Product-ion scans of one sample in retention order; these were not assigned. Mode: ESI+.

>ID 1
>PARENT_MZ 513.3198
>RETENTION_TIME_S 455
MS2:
83.086 [74]
101.057 [131]
109.070 [72]
109.099 [76]
117.091 [81]
141.093 [81]
143.109 [75]
178.120 [77]
179.048 [79]
198.187 [74]
207.102 [115]
231.125 [99]
245.135 [76]
299.275 [80]
389.166 [74]
442.495 [85]
455.311 [77]
465.406 [75]
471.341 [92]
511.354 [193]
511.432 [108]
513.322 [1000]
$$$$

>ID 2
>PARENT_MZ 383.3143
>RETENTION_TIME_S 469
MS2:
95.083 [50]
97.106 [51]
98.104 [70]
111.118 [53]
125.135 [54]
127.062 [50]
168.040 [50]
174.003 [58]
175.109 [56]
187.007 [78]
191.005 [92]
207.155 [52]
207.215 [55]
309.281 [52]
314.713 [51]
348.300 [54]
359.230 [60]
365.213 [55]
365.307 [73]
365.316 [84]
381.310 [69]
383.314 [1000]
$$$$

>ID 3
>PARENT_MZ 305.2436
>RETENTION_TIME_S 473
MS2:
85.099 [1000]
112.077 [340]
113.060 [651]
145.087 [377]
169.046 [622]
212.855 [462]
239.230 [443]
251.107 [660]
252.808 [340]
261.227 [396]
285.032 [481]
287.060 [330]
287.144 [424]
289.273 [538]
$$$$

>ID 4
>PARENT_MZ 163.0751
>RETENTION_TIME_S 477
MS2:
105.033 [1000]
123.067 [333]
148.087 [583]
163.074 [844]
$$$$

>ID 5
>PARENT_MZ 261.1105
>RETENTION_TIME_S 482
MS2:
97.065 [112]
127.116 [144]
132.085 [120]
165.179 [116]
167.075 [124]
175.153 [45]
178.054 [69]
189.120 [122]
216.013 [107]
225.144 [120]
244.203 [92]
245.225 [67]
255.914 [97]
261.111 [1000]
$$$$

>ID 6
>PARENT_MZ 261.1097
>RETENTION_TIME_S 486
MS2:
93.072 [94]
99.044 [142]
163.083 [124]
195.991 [155]
206.183 [101]
207.143 [159]
241.916 [13]
251.810 [79]
255.139 [88]
259.117 [75]
261.111 [1000]
$$$$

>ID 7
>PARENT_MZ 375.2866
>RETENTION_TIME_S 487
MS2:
89.070 [176]
113.132 [131]
120.045 [147]
125.060 [176]
127.147 [131]
128.146 [115]
133.085 [123]
142.129 [89]
151.097 [97]
161.026 [108]
161.094 [131]
195.118 [110]
213.195 [163]
232.854 [102]
293.212 [136]
297.249 [115]
297.276 [123]
329.897 [142]
330.055 [118]
373.238 [139]
373.272 [113]
375.284 [1000]
$$$$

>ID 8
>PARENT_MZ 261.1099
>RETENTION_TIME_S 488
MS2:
163.118 [168]
165.100 [49]
168.109 [161]
207.120 [217]
228.164 [158]
245.230 [188]
259.110 [164]
261.109 [1000]
$$$$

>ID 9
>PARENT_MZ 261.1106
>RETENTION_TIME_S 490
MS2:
121.101 [265]
135.039 [235]
179.175 [151]
183.048 [64]
195.101 [261]
197.119 [224]
209.159 [258]
219.236 [239]
222.773 [170]
227.164 [136]
245.092 [170]
261.109 [1000]
$$$$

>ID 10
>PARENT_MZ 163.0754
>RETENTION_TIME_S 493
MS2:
80.892 [82]
105.032 [824]
106.035 [280]
107.067 [258]
125.982 [236]
131.050 [357]
133.023 [280]
163.077 [1000]
$$$$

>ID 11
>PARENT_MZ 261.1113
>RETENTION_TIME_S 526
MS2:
97.063 [110]
109.090 [75]
111.118 [67]
131.025 [120]
169.093 [128]
171.938 [37]
174.069 [59]
183.103 [99]
185.107 [89]
198.109 [189]
201.111 [89]
203.067 [73]
203.118 [105]
207.109 [79]
207.132 [69]
209.202 [116]
215.086 [126]
225.156 [34]
227.159 [79]
261.112 [1000]
$$$$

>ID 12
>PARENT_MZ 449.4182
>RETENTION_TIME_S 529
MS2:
97.120 [114]
105.057 [194]
149.089 [750]
149.116 [96]
150.094 [93]
159.144 [94]
163.111 [96]
169.065 [104]
179.182 [98]
189.186 [91]
210.156 [130]
269.301 [94]
283.274 [88]
283.319 [1000]
283.354 [101]
284.323 [176]
285.325 [115]
387.466 [99]
430.469 [86]
432.471 [96]
447.385 [130]
447.435 [232]
$$$$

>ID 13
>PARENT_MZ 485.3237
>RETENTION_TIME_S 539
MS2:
93.072 [68]
99.079 [73]
111.111 [73]
117.086 [79]
133.110 [68]
140.072 [72]
141.091 [73]
147.113 [66]
205.191 [68]
221.905 [68]
290.302 [72]
298.230 [81]
369.365 [73]
441.316 [68]
465.378 [99]
466.381 [112]
467.374 [128]
476.426 [73]
483.301 [103]
483.401 [74]
483.654 [70]
485.324 [1000]
$$$$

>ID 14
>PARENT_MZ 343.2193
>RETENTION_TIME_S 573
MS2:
95.103 [131]
105.052 [333]
109.119 [127]
157.012 [129]
163.028 [120]
163.053 [149]
163.106 [1000]
164.110 [124]
165.121 [140]
184.172 [122]
187.151 [131]
200.203 [145]
205.161 [143]
219.160 [122]
223.210 [134]
233.071 [131]
255.219 [122]
284.177 [138]
311.281 [120]
323.226 [140]
327.264 [158]
341.335 [276]
$$$$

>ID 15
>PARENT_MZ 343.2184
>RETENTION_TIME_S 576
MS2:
96.983 [156]
105.054 [734]
106.055 [162]
107.054 [108]
162.794 [108]
162.984 [128]
163.106 [1000]
163.149 [221]
164.111 [134]
216.981 [114]
257.233 [136]
263.237 [140]
274.242 [108]
281.272 [110]
282.333 [114]
303.022 [122]
309.259 [179]
326.379 [152]
327.155 [105]
327.357 [112]
341.303 [134]
341.326 [168]
$$$$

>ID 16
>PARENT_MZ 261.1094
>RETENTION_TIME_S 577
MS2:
90.975 [112]
123.080 [127]
141.100 [148]
143.107 [131]
167.113 [118]
171.190 [97]
177.118 [57]
183.105 [76]
197.113 [108]
203.006 [112]
205.085 [80]
209.152 [101]
215.946 [82]
220.072 [89]
228.097 [110]
228.163 [131]
232.174 [101]
243.160 [101]
244.144 [112]
257.092 [80]
259.203 [95]
261.111 [1000]
$$$$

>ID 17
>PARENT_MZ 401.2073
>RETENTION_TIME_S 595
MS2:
98.925 [305]
129.021 [288]
129.989 [190]
148.087 [305]
180.108 [261]
196.866 [190]
213.093 [221]
265.136 [181]
286.108 [212]
319.169 [394]
321.164 [164]
327.080 [177]
353.218 [159]
360.088 [146]
360.160 [142]
360.186 [164]
360.216 [124]
361.206 [150]
399.039 [199]
399.107 [124]
399.230 [190]
399.314 [1000]
$$$$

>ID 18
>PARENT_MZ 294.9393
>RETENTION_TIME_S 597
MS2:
90.976 [802]
107.061 [188]
117.088 [158]
143.036 [158]
149.068 [161]
158.929 [225]
158.966 [1000]
172.086 [325]
192.117 [181]
195.096 [208]
196.063 [198]
222.089 [174]
226.953 [950]
228.954 [191]
235.134 [161]
237.111 [232]
255.127 [174]
277.217 [198]
278.098 [201]
278.146 [161]
278.201 [198]
293.228 [205]
$$$$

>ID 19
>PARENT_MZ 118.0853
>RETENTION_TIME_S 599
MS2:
94.009 [159]
99.947 [120]
100.041 [141]
113.960 [97]
118.085 [1000]
$$$$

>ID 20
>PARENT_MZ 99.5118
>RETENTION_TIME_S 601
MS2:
79.015 [267]
87.003 [1000]
87.022 [298]
88.002 [63]
88.022 [207]
90.012 [337]
90.944 [218]
96.010 [211]
97.007 [197]
98.007 [270]
$$$$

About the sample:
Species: Homo sapiens
Mass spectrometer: maXis
Preparation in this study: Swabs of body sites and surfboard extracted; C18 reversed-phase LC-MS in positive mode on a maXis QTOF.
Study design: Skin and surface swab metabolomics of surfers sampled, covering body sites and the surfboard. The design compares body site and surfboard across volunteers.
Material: skin swab: Mouth
Method: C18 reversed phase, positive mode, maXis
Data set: Surferbiome Ireland
Repository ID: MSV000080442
